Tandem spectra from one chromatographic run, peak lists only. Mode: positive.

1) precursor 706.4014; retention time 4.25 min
mz: 88.0768; 88.1134; 184.0751; 337.2743; 413.2540; 413.2687; 414.2895; 415.2983; 517.3777; 643.4062; 670.4130; 706.3951
RA: 2; 24; 3; 1; 1; 2; 2; 6; 2; 1; 1; 100

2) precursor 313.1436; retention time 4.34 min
mz: 65.0411; 91.0552; 98.9770; 116.1102; 121.0313; 149.0232; 170.1152; 205.0846; 212.0970; 212.1301; 239.0683; 240.1785; 253.1451; 271.9337; 295.0176; 296.1460; 296.2116; 313.1459
RA: 5; 76; 3; 3; 2; 100; 4; 39; 2; 6; 10; 3; 2; 2; 2; 4; 2; 52

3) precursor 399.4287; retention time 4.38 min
mz: 88.1125; 98.9829; 101.0929; 143.0068; 145.1013; 199.0712; 299.1615; 312.3285; 338.9637; 339.3262; 381.2827; 381.3066; 381.3279; 382.2767; 382.3244; 382.3478; 382.3705; 399.4330
RA: 100; 3; 4; 3; 3; 34; 59; 12; 7; 4; 3; 3; 8; 6; 4; 5; 13; 22

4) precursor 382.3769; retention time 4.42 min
mz: 59.0634; 88.1132; 102.0917; 165.1586; 169.0649; 209.0995; 215.1353; 298.1681; 307.1820; 322.9820; 340.1822; 341.2008; 347.3282; 365.2260; 365.2436; 365.2663; 365.3343; 365.3419
RA: 100; 13; 21; 10; 10; 11; 12; 18; 18; 19; 24; 44; 15; 30; 10; 25; 10; 42

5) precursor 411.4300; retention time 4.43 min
mz: 74.0990; 88.1138; 109.0977; 135.1132; 150.0236; 151.0234; 155.1053; 165.1304; 235.2001; 293.1819; 312.3274; 324.3258; 351.2579; 393.3438; 393.3755; 394.2022; 394.2955; 411.4277
RA: 26; 100; 7; 5; 7; 7; 18; 6; 5; 8; 13; 37; 8; 6; 20; 5; 5; 84

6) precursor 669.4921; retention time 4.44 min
mz: 146.9822; 279.0895; 486.4253; 610.4186; 669.4877
RA: 1; 1; 10; 21; 100

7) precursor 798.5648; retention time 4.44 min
mz: 149.0233; 184.0729; 279.1601; 391.2843; 615.4857; 738.4666; 739.4847; 780.5474; 795.9991; 798.5562
RA: 3; 17; 1; 13; 3; 1; 6; 99; 1; 100

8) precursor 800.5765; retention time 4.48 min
mz: 184.0728; 782.5659; 800.5741
RA: 17; 100; 57

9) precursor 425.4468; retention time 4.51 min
mz: 88.0766; 88.1131; 134.0864; 239.1436; 239.1575; 240.1507; 407.4025; 408.3759; 425.4466
RA: 16; 100; 1; 2; 1; 2; 1; 2; 23

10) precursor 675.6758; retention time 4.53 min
mz: 125.0024; 177.1632; 184.0721; 185.0757; 186.0764; 254.2442; 303.3047; 321.3147; 338.3405; 616.1732; 657.5360; 675.6720
RA: 1; 2; 46; 14; 7; 1; 4; 7; 100; 6; 1; 38

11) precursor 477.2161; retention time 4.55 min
mz: 57.0734; 147.1160; 159.0805; 193.0422; 205.0409; 213.1642; 215.1431; 223.0513; 241.0623; 243.1729; 271.2065; 279.1146; 297.1256; 305.0331; 335.1774; 361.0966; 417.1585; 477.2184
RA: 2; 2; 3; 3; 2; 5; 13; 19; 2; 4; 22; 32; 2; 19; 65; 46; 100; 6

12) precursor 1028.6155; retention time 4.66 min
mz: 391.2815; 509.1839; 565.2460; 621.3102; 638.3359; 1028.6099
RA: 2; 5; 8; 100; 35; 12

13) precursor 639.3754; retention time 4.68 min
mz: 215.1433; 223.0516; 224.0551; 271.2060; 272.2093; 279.1146; 280.1180; 335.1774; 336.1809; 453.1223; 454.1259; 509.1841; 510.1873; 565.2474; 566.2491; 621.3101; 622.3112; 623.9506
RA: 2; 5; 4; 5; 6; 7; 6; 8; 10; 8; 10; 17; 25; 10; 37; 6; 100; 3

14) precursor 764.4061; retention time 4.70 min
mz: 102.0922; 143.1175; 143.1538; 144.1043; 144.1382; 144.1569; 279.1152; 335.1767; 453.1217; 509.1834; 565.2473; 579.5325; 621.3090; 644.2882; 663.3207; 704.3021; 723.2557; 746.5063
RA: 3; 2; 39; 2; 2; 10; 2; 3; 2; 13; 13; 3; 100; 2; 18; 10; 2; 1

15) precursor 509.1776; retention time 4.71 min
mz: 141.0684; 143.0852; 159.0791; 175.0138; 205.0392; 223.0512; 239.0520; 241.0623; 279.1132; 297.1259; 397.0613; 453.1228
RA: 3; 5; 4; 4; 7; 91; 4; 12; 17; 8; 23; 100

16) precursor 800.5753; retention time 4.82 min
mz: 184.0730; 782.5667; 800.5773
RA: 21; 100; 82

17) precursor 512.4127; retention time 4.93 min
mz: 89.0580; 89.0644; 133.0849; 177.1116; 221.1413; 327.2007; 375.3259; 389.3323; 391.3553; 407.3504; 417.3344; 419.3423; 419.3635; 435.3496; 477.3557; 495.3685; 495.3947; 512.4153
RA: 2; 2; 11; 5; 2; 34; 5; 3; 2; 6; 3; 4; 3; 8; 1; 5; 7; 100

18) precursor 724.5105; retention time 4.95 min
mz: 100.1137; 102.1304; 103.1342; 104.0732; 184.0760; 483.2436; 519.4416; 535.4737; 541.4069; 541.4286; 625.4058; 625.4449; 664.4067; 665.4156; 683.2295; 689.4797; 707.3981; 707.5207
RA: 24; 23; 12; 6; 12; 10; 11; 11; 16; 49; 46; 32; 9; 52; 100; 9; 30; 12

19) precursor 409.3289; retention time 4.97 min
mz: 57.0728; 71.0888; 113.1340; 114.1386; 149.0230; 150.0259; 165.0919; 167.0325; 168.0452; 250.1680; 251.1998; 262.1489; 279.1607; 279.1934; 280.1630; 392.2849; 392.3675; 409.3280
RA: 5; 6; 4; 5; 98; 49; 6; 18; 3; 3; 3; 10; 12; 5; 10; 100; 3; 29

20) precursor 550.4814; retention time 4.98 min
mz: 71.0901; 88.0786; 88.1133; 118.1215; 132.1416; 165.0961; 319.1845; 429.3770; 438.1869; 490.2589; 494.2248; 494.2531; 497.4384; 509.4007; 550.4778
RA: 1; 7; 41; 1; 4; 7; 5; 8; 25; 4; 6; 10; 10; 2; 100

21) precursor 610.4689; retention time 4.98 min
mz: 95.0894; 165.0892; 180.0906; 355.0746; 431.3740; 431.3921; 445.3764; 550.3210; 575.4490; 575.5289; 593.4149; 593.4510; 610.4615
RA: 1; 25; 1; 2; 17; 68; 2; 10; 8; 28; 5; 8; 100

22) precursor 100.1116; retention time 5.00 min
mz: 53.0441; 55.0570; 55.0845; 58.0692; 59.0643; 81.0691; 83.0875; 100.1149
RA: 5; 100; 3; 3; 3; 2; 59; 69

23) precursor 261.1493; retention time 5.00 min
mz: 98.9760; 99.9785; 102.1272; 140.0048; 141.0078; 157.0720; 158.9976; 159.0364; 160.0069; 160.0379; 201.0252; 201.0722; 226.1848; 244.1181
RA: 100; 27; 8; 24; 50; 5; 15; 34; 36; 46; 16; 22; 17; 18

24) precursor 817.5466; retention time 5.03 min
mz: 163.1115; 219.1738; 364.1871; 470.2268; 526.2927; 558.2570; 576.2676; 614.3219; 632.3289; 670.3837; 688.3926; 744.4564; 800.5129; 817.5425
RA: 7; 11; 1; 3; 3; 1; 24; 1; 35; 1; 65; 15; 5; 100

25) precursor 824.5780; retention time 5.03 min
mz: 184.0720; 641.4880; 739.5228; 765.4847; 806.5663; 824.5737
RA: 20; 1; 2; 1; 81; 100

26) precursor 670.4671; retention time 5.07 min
mz: 119.0846; 129.0531; 133.0621; 135.0798; 239.2352; 245.1251; 311.2553; 367.2799; 385.2950; 501.3540; 517.3488; 519.3640; 533.3536; 629.3282; 653.3613; 653.4384; 670.4692
RA: 18; 2; 1; 3; 14; 1; 1; 3; 46; 26; 1; 93; 1; 2; 2; 100; 75

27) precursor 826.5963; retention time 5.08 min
mz: 184.0726; 455.3162; 549.4909; 808.5804; 809.5239; 823.9609; 826.5923
RA: 20; 1; 9; 93; 2; 1; 100

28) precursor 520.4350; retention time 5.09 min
mz: 74.1013; 88.0763; 88.1133; 102.1292; 175.0928; 184.0726; 262.2483; 351.2838; 404.3501; 404.3596; 414.2601; 460.3893; 460.4044; 485.3987; 503.2950; 503.3611; 520.4362
RA: 2; 4; 85; 2; 1; 6; 1; 4; 1; 2; 1; 4; 1; 1; 13; 9; 100

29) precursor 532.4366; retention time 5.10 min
mz: 83.0875; 89.0601; 100.1110; 133.0823; 142.1306; 143.0119; 209.1166; 277.2132; 515.3236; 515.3595; 532.4331
RA: 2; 3; 42; 5; 3; 4; 2; 4; 6; 15; 100

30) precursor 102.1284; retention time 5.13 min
mz: 57.0746; 58.0683; 58.0890; 59.9027; 60.0477; 60.0842; 61.0701; 72.0831; 74.0981; 84.0844; 102.1292
RA: 1; 10; 1; 1; 43; 20; 1; 3; 8; 1; 100

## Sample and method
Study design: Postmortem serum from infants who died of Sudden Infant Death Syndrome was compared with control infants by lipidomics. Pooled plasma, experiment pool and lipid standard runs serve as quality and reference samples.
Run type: pooled QC
Method: positive mode
Study: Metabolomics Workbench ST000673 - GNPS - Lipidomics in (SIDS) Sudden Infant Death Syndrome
